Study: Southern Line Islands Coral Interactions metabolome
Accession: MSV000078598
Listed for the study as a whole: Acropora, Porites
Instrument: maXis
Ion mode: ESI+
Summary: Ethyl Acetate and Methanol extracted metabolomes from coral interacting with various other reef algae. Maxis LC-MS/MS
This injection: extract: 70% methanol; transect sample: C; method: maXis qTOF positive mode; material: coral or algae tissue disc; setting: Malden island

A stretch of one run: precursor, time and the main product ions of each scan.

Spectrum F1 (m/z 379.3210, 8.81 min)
98.9993[100]
107.0673[45]
109.1223[35]
111.1023[46]
125.0979[51]
125.1202[42]
126.1464[42]
138.1655[46]
149.0476[46]
149.1638[65]
151.0909[36]
155.0384[83]
155.1177[66]
163.1723[46]
192.2178[39]
193.1461[38]
202.9352[45]
203.2189[56]
204.0511[33]
212.7833[50]
223.0996[35]
223.1220[38]
251.1637[35]
253.1613[47]
263.1711[44]
267.1708[51]
273.2236[34]
297.2748[40]
315.1057[57]
331.2966[33]
335.2719[33]
336.2275[34]
354.2744[41]
361.2581[36]
377.3268[35]
379.3162[47]

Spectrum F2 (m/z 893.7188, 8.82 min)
200.9411[25]
226.9812[27]
231.0628[19]
270.1364[20]
288.9702[21]
345.2955[25]
361.3792[19]
365.2072[21]
365.2528[23]
377.3533[19]
389.3955[20]
427.3358[24]
429.1606[22]
436.3030[20]
445.3759[20]
453.2742[21]
456.3220[25]
475.3786[23]
488.3596[23]
491.3023[19]
503.3938[20]
504.4752[20]
536.7668[23]
539.4079[27]
550.4617[20]
561.5050[27]
566.5347[19]
591.6030[19]
595.4193[26]
638.2584[37]
665.5222[22]
749.6005[21]
793.5397[25]
889.6961[21]
890.6826[21]
893.7239[100]

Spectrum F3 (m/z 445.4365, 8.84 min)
107.9899[6]
119.0984[5]
123.1023[5]
141.0749[10]
173.1133[6]
185.1515[5]
187.1464[5]
217.1550[6]
228.1613[5]
231.1415[6]
239.1780[7]
249.1363[5]
279.2278[5]
293.1796[6]
315.1445[8]
327.1937[6]
334.3723[6]
337.2204[5]
344.2090[6]
359.3087[6]
359.3426[5]
363.6645[7]
369.2160[5]
375.2798[5]
376.3834[6]
379.2348[5]
379.3059[9]
387.2970[6]
387.3871[7]
401.2999[6]
404.2440[5]
429.4392[7]
443.3089[7]
443.3788[10]
443.4188[27]
445.4368[100]

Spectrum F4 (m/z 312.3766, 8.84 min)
97.1170[16]
108.0582[32]
108.0748[37]
109.1160[26]
116.1217[36]
117.0889[22]
118.0796[34]
123.1045[37]
135.1361[51]
138.1234[40]
141.1458[37]
145.1201[14]
147.1389[31]
183.0923[37]
188.9314[35]
194.0240[29]
214.0861[35]
215.0716[22]
226.9813[22]
236.1432[29]
256.3063[29]
310.3569[33]
312.3744[100]

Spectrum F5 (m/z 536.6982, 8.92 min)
123.1368[8]
133.0134[9]
169.1141[8]
169.1477[8]
193.1185[8]
201.1810[9]
211.0968[8]
213.1522[10]
217.2254[9]
232.1655[8]
237.1782[8]
254.1789[7]
257.3079[9]
262.9645[8]
264.9662[8]
265.1931[10]
277.1893[7]
290.2710[10]
302.2303[7]
309.2222[8]
311.1502[10]
323.2003[8]
329.1047[8]
363.3523[9]
372.9736[8]
379.3314[8]
399.1974[8]
408.2760[10]
423.3063[11]
455.5358[8]
463.3390[8]
478.3705[11]
495.3397[13]
504.4886[8]
534.5061[13]
536.6989[100]

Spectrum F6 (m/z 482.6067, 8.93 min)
88.0642[46]
101.0757[47]
104.1200[41]
109.1172[74]
111.1380[49]
115.0966[39]
121.1205[38]
123.1398[51]
127.1342[47]
137.1508[43]
138.9974[44]
191.2146[42]
192.2095[41]
193.0106[37]
204.9790[37]
213.0970[49]
223.1353[41]
247.2141[39]
258.3231[75]
282.3548[100]
286.3539[38]
289.1868[39]
291.1737[37]
291.2043[51]
295.2038[37]
300.1577[57]
342.9582[39]
343.3601[37]
368.3891[39]
379.2503[37]
419.4396[39]
426.2503[37]
441.2019[41]
445.4138[46]
477.3987[41]
480.3174[38]

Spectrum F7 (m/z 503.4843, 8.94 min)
109.0807[18]
121.0767[17]
123.1332[18]
129.8439[19]
137.1567[17]
169.1270[18]
197.1640[18]
201.1782[18]
221.1062[18]
251.1984[20]
282.2460[17]
291.2824[22]
318.8087[21]
320.1967[17]
364.4278[18]
365.2567[17]
375.3829[20]
385.2081[20]
393.2954[20]
403.4280[18]
405.2571[17]
415.4533[17]
416.3878[18]
417.4485[17]
433.2691[20]
435.2643[17]
441.4637[24]
443.3058[19]
443.5044[26]
457.4793[18]
461.4044[22]
485.4813[18]
487.3704[18]
501.3893[17]
501.4703[66]
503.4880[100]

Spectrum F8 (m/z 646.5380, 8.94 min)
134.9118[19]
139.1335[16]
201.1669[16]
201.1951[14]
214.1531[17]
223.1330[27]
233.0701[15]
241.1367[16]
259.1791[14]
280.1898[16]
283.1663[15]
305.2986[19]
309.2292[15]
321.1551[15]
335.3485[17]
365.3213[16]
391.3737[22]
418.3722[15]
420.4062[15]
443.4290[15]
445.3234[15]
454.8817[24]
493.4665[16]
515.4154[15]
555.4887[15]
584.4691[15]
587.4847[16]
588.4507[21]
591.4979[25]
631.5179[16]
643.5257[16]
643.5940[51]
643.6318[17]
644.5149[100]
644.6075[18]
646.5294[73]

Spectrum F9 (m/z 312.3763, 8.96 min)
95.0994[21]
97.1170[27]
116.1273[30]
121.1205[18]
125.1135[20]
135.1384[13]
144.1674[19]
147.0640[25]
163.1012[21]
172.0778[23]
181.1127[21]
182.1777[9]
241.1985[23]
242.1578[13]
254.1535[21]
255.1891[17]
256.2968[10]
268.3042[24]
310.3576[19]
312.3724[100]

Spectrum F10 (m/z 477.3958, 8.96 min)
116.0788[17]
121.1214[16]
123.0581[16]
135.0028[21]
135.0736[15]
135.0913[19]
137.1497[14]
140.1355[15]
153.0793[51]
163.1317[14]
171.0896[23]
171.1339[15]
172.1535[16]
174.1441[15]
193.1127[16]
209.0457[15]
253.1082[16]
265.1347[15]
273.1512[15]
275.2012[14]
281.1368[14]
305.1858[15]
308.3722[14]
317.2611[16]
331.2676[14]
334.8238[14]
341.3616[21]
363.3685[15]
365.2550[100]
366.2592[28]
416.4288[16]
435.3432[14]
475.3802[24]
475.4262[20]
475.8387[15]
477.3965[95]

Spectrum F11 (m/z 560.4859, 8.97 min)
117.0114[20]
137.1147[15]
151.0983[15]
153.1925[21]
154.9962[24]
165.1539[14]
177.0878[22]
177.1222[15]
179.0986[23]
180.0989[15]
195.0929[15]
197.1107[52]
205.1985[15]
213.1057[14]
215.1202[15]
216.9526[14]
218.9538[14]
288.9775[15]
299.2067[20]
321.2300[16]
333.2559[15]
334.1758[15]
376.9474[15]
431.4687[20]
446.3241[30]
450.3338[18]
477.3683[16]
496.8948[15]
501.4762[16]
503.4172[44]
504.4225[23]
557.4708[24]
557.5555[20]
558.4782[83]
558.5334[29]
560.4825[100]

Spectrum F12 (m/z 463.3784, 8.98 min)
123.0625[10]
133.0089[12]
137.1527[9]
161.1547[9]
163.1647[15]
185.1422[10]
201.1923[12]
221.0914[13]
251.1605[12]
267.1285[11]
286.2528[12]
287.1805[10]
310.2205[10]
329.2889[13]
335.2375[9]
337.2049[10]
346.2875[10]
347.1992[9]
351.2351[24]
373.4005[12]
379.2270[9]
380.3015[9]
387.3440[9]
391.2398[9]
401.3849[10]
403.3521[11]
412.3724[9]
418.4577[12]
419.3499[10]
447.2935[9]
460.4942[10]
461.3582[23]
461.3923[28]
461.4412[15]
461.4718[12]
463.3794[100]

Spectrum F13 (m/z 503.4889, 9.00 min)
118.1142[20]
143.1273[16]
159.1421[15]
161.1269[17]
178.1170[18]
179.0054[17]
181.0538[19]
193.1101[21]
218.9727[19]
235.1698[18]
237.1813[20]
244.2220[16]
249.1897[17]
251.1738[20]
280.1304[17]
291.2892[17]
318.1480[19]
321.1765[15]
338.8678[17]
339.2416[17]
351.0709[19]
373.3581[24]
391.2722[25]
415.3770[16]
415.4544[23]
441.3315[18]
443.3750[22]
443.4049[17]
447.3903[16]
479.4144[16]
483.4700[19]
485.4750[72]
487.4527[16]
495.3499[16]
501.4721[93]
503.4836[100]

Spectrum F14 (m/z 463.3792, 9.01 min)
93.0895[15]
149.0695[15]
156.2054[19]
177.1169[17]
177.1646[16]
195.1374[20]
222.2026[17]
233.1552[20]
237.1506[18]
245.1186[18]
247.1672[16]
249.1489[20]
277.1825[20]
277.2191[18]
290.1794[18]
291.2077[15]
307.2408[18]
316.2798[15]
320.2853[22]
331.2603[17]
333.2122[16]
333.2849[15]
334.2559[19]
338.2306[15]
351.2373[28]
351.3619[15]
360.2572[17]
375.3492[16]
382.3498[18]
387.3910[29]
400.4272[16]
401.3597[28]
444.4397[23]
461.3452[31]
461.3978[27]
463.3770[100]

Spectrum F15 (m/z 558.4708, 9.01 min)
121.1175[16]
161.0865[16]
169.1115[15]
179.0973[15]
181.0832[19]
195.0929[32]
229.1455[17]
233.8730[15]
234.1428[19]
235.1258[16]
236.1666[86]
239.1284[19]
249.2243[16]
251.1227[18]
252.1678[32]
254.1723[27]
305.1857[15]
334.1831[15]
347.2697[15]
397.0606[17]
423.2871[24]
446.3264[60]
447.3258[16]
448.3420[20]
449.3468[26]
457.4878[16]
498.5244[21]
499.4478[22]
500.4492[42]
501.4215[19]
501.4678[26]
525.4368[16]
555.3984[18]
555.4725[18]
555.5018[19]
558.4650[100]

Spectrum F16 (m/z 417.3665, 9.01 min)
112.0990[38]
123.0603[68]
123.0957[41]
124.0626[45]
125.0801[44]
132.0625[40]
149.1181[44]
189.1613[48]
191.1623[44]
193.1101[38]
194.0961[41]
216.9644[47]
226.9843[38]
235.1655[54]
251.0943[54]
270.2181[51]
277.1562[42]
291.2790[42]
320.2390[40]
329.3250[57]
331.3430[45]
335.1152[41]
335.2318[42]
337.2429[47]
341.2978[41]
355.2641[46]
357.2591[45]
361.3187[39]
367.3099[41]
373.3396[45]
373.3889[47]
376.3216[45]
401.3797[59]
415.3166[44]
415.3717[54]
417.3685[100]

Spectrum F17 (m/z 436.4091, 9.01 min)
104.0774[46]
109.1159[42]
113.0179[100]
122.0775[43]
123.0846[46]
123.1045[48]
136.0934[44]
137.1147[42]
137.1590[41]
139.0748[52]
149.1594[40]
165.0797[40]
173.0452[40]
186.0506[48]
191.0962[57]
192.1725[65]
195.1708[44]
207.1710[41]
223.1323[56]
233.1886[49]
234.2293[41]
253.1423[43]
259.1022[41]
262.2258[42]
278.2474[77]
279.2011[66]
307.3036[51]
309.1872[48]
335.1990[50]
347.3513[50]
348.3463[44]
349.2995[45]
361.3111[44]
416.3187[43]
433.3354[63]
434.3251[43]

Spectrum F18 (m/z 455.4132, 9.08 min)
97.0798[4]
109.1160[4]
111.1359[6]
112.1369[5]
113.0176[6]
123.0625[5]
123.1001[5]
125.0786[12]
126.0841[4]
133.1237[6]
135.0297[5]
135.0621[4]
139.0912[4]
141.8608[5]
147.1123[5]
151.0983[4]
153.0790[100]
154.0829[5]
155.0785[5]
171.0942[12]
178.1303[4]
179.1412[4]
185.1124[4]
187.1300[4]
197.1473[7]
247.2093[5]
247.2454[5]
249.1520[4]
333.2450[5]
341.3934[5]
343.2974[5]
357.2892[4]
359.3388[4]
386.2440[6]
399.2707[4]
452.3339[4]

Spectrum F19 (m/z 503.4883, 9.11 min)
101.0757[21]
109.1181[26]
125.1090[23]
136.1050[24]
137.0821[30]
151.1717[23]
153.1851[26]
155.1273[24]
194.1210[22]
200.1208[23]
249.1111[22]
256.1725[27]
292.2765[28]
293.1844[23]
293.3174[22]
298.1781[22]
335.3521[24]
344.3936[22]
349.0301[28]
377.2372[24]
415.4587[29]
441.4068[28]
441.5055[27]
442.4864[25]
443.4206[23]
444.4061[23]
445.4347[41]
466.3086[22]
469.7405[24]
485.4023[31]
485.4774[52]
486.4841[32]
500.6002[33]
501.3682[54]
501.4672[89]
503.4904[100]

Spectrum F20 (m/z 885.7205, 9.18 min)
99.0964[4]
122.0621[6]
123.1001[5]
167.0188[5]
211.1604[4]
226.9908[7]
301.1869[5]
355.1290[5]
397.4097[5]
411.4190[6]
413.3300[38]
414.3391[14]
415.2756[5]
415.3408[7]
429.3626[6]
435.3306[5]
472.1854[5]
474.9186[5]
477.4140[6]
478.3983[5]
491.4434[5]
493.3814[6]
495.2322[5]
495.3786[100]
495.4450[6]
496.3830[54]
497.3821[9]
498.3660[5]
498.4133[5]
499.3270[5]
501.3765[5]
513.3505[5]
519.5448[4]
522.6755[5]
560.4678[7]
589.4070[4]

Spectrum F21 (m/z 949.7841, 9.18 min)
215.2117[14]
266.0105[11]
291.2151[10]
293.2219[17]
314.3887[10]
327.3341[11]
405.2851[13]
410.0958[10]
414.2824[13]
463.6860[10]
470.4310[10]
474.4274[11]
475.4002[10]
475.5000[10]
477.3965[100]
477.4561[13]
478.3985[44]
479.4101[25]
481.7576[12]
494.2848[12]
496.4023[10]
558.4590[32]
559.4695[13]
559.5493[11]
560.4771[41]
561.4899[23]
561.5467[10]
572.4835[10]
573.6252[11]
586.5015[12]
633.5602[10]
648.6188[12]
673.6031[10]
707.5741[10]
823.6838[11]
946.7443[11]

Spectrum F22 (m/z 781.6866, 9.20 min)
391.3450[94]
392.3481[27]
393.3592[5]
413.3321[100]
413.4193[3]
414.3356[32]
778.7245[3]

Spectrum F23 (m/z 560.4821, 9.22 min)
116.0917[3]
152.1767[4]
153.0767[4]
184.0523[3]
197.1152[5]
203.1394[6]
207.1448[3]
219.1747[3]
223.1282[3]
234.1466[5]
236.1662[13]
252.1616[7]
254.1831[4]
288.9707[3]
292.2479[3]
344.2495[3]
349.2755[3]
351.2723[3]
388.3040[4]
393.3459[5]
396.3113[3]
404.3200[4]
448.3365[17]
449.3475[4]
495.3861[7]
496.3846[5]
500.4510[14]
501.4580[5]
502.4539[4]
529.9038[3]
557.4598[5]
557.4948[9]
557.5464[9]
558.4695[6]
558.6331[5]
560.4824[100]

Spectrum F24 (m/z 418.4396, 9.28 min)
69.0910[42]
69.8957[45]
111.0981[67]
123.1310[44]
135.8242[46]
137.0821[60]
137.1683[45]
147.0061[47]
163.1799[46]
181.0511[52]
193.1169[100]
194.1183[52]
197.1109[54]
207.1792[53]
222.1521[44]
235.1673[51]
263.2065[64]
287.1830[61]
291.1567[51]
293.1923[67]
299.9473[49]
317.2220[55]
317.2823[48]
359.0596[44]
359.3086[73]
371.3416[44]
372.3127[66]
374.3703[49]
376.3563[53]
392.9622[49]
394.3809[49]
396.9337[46]
400.2797[47]
401.3876[51]
412.3885[52]
416.3511[45]

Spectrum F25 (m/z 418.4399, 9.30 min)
123.0713[29]
125.0734[34]
151.0811[33]
151.0985[32]
158.9868[25]
163.1316[35]
175.1331[26]
177.1195[26]
193.0437[25]
195.1346[42]
205.1187[36]
207.1706[27]
245.2121[38]
259.1663[31]
265.1898[33]
273.1939[30]
279.1978[27]
292.2751[36]
293.2662[28]
305.1961[34]
315.1798[27]
319.2353[30]
331.2422[30]
331.3462[29]
332.3187[30]
333.2812[28]
349.2421[35]
357.2966[27]
359.3123[34]
360.3469[41]
361.3073[30]
363.2697[37]
401.3739[49]
403.2800[28]
416.3227[30]
418.4404[100]

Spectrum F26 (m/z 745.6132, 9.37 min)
134.1222[23]
156.0611[19]
176.1350[30]
183.1327[19]
222.1465[94]
223.1551[22]
235.1715[24]
235.2387[20]
251.1479[25]
277.2337[26]
295.1440[22]
329.2238[19]
331.2458[21]
334.2849[20]
338.3907[52]
343.2639[19]
360.2392[19]
373.4158[22]
378.2469[22]
405.3606[24]
405.4472[24]
429.3543[22]
479.4971[20]
505.3651[22]
597.5095[19]
662.5881[20]
678.6857[20]
683.7197[25]
685.5964[27]
689.5770[26]
709.4920[48]
742.7392[27]
743.1021[32]
743.6140[54]
743.6791[22]
745.6168[100]

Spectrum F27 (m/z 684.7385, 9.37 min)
90.9908[13]
109.1245[12]
111.1325[13]
113.1149[11]
149.1530[12]
209.1464[13]
226.2505[11]
246.1168[15]
255.2176[13]
268.3032[24]
277.1760[11]
297.3571[14]
303.3568[18]
304.3760[13]
321.3660[28]
322.3668[20]
335.2427[12]
336.1180[13]
338.3962[100]
339.4003[48]
345.2982[11]
347.3541[14]
348.3672[14]
351.3432[12]
360.3771[15]
409.3303[14]
411.3221[12]
477.4037[13]
481.3446[18]
494.8956[12]
526.6876[13]
572.5057[13]
681.5924[14]
681.6369[12]
682.4555[12]
682.6730[14]

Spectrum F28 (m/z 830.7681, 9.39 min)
97.0817[12]
109.1243[13]
117.0997[10]
139.1664[10]
156.1581[11]
158.9812[11]
169.0571[10]
174.9645[11]
179.2078[11]
215.2000[11]
221.1150[11]
226.9845[18]
255.1985[10]
307.1988[14]
307.2442[10]
369.2044[10]
379.8707[10]
404.2799[11]
424.2717[10]
427.9244[10]
461.5070[11]
468.9729[10]
478.4821[10]
490.3232[12]
493.4620[10]
495.5379[10]
509.4016[11]
516.6044[12]
556.9579[10]
560.3217[11]
561.4531[12]
606.5886[10]
727.2623[10]
741.6703[10]
759.5350[10]
830.7689[100]

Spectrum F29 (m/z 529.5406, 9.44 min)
76.0634[10]
97.0817[11]
123.0956[12]
127.1297[11]
151.1668[11]
163.0945[12]
191.1705[14]
202.1929[12]
205.1529[12]
208.1708[11]
220.1423[11]
244.0477[13]
265.1877[13]
279.2015[11]
305.2259[11]
317.2717[15]
352.4159[17]
367.3938[12]
379.3277[11]
393.3213[11]
398.4289[19]
415.0930[11]
419.4232[12]
431.1503[12]
433.3767[10]
453.3208[13]
468.4730[10]
471.4158[15]
485.3642[10]
487.4514[14]
511.2618[11]
513.4334[11]
527.3920[11]
527.4491[11]
527.5292[18]
529.5421[100]

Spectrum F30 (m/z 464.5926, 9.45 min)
105.0809[49]
109.1181[46]
123.1398[37]
126.1151[36]
127.1275[37]
139.0983[39]
165.1078[35]
171.1391[37]
177.1169[47]
179.1385[36]
191.1540[38]
191.1760[41]
191.2118[43]
205.1143[35]
207.1047[39]
227.0862[37]
245.1092[38]
255.2176[36]
259.1695[40]
263.1420[37]
281.2102[37]
297.2885[36]
325.2093[41]
327.0209[37]
360.3469[37]
375.2797[35]
375.3838[39]
389.4151[45]
390.2247[35]
403.3787[36]
405.2851[34]
443.3870[34]
462.3388[63]
462.4367[100]
462.4695[34]
462.8506[41]
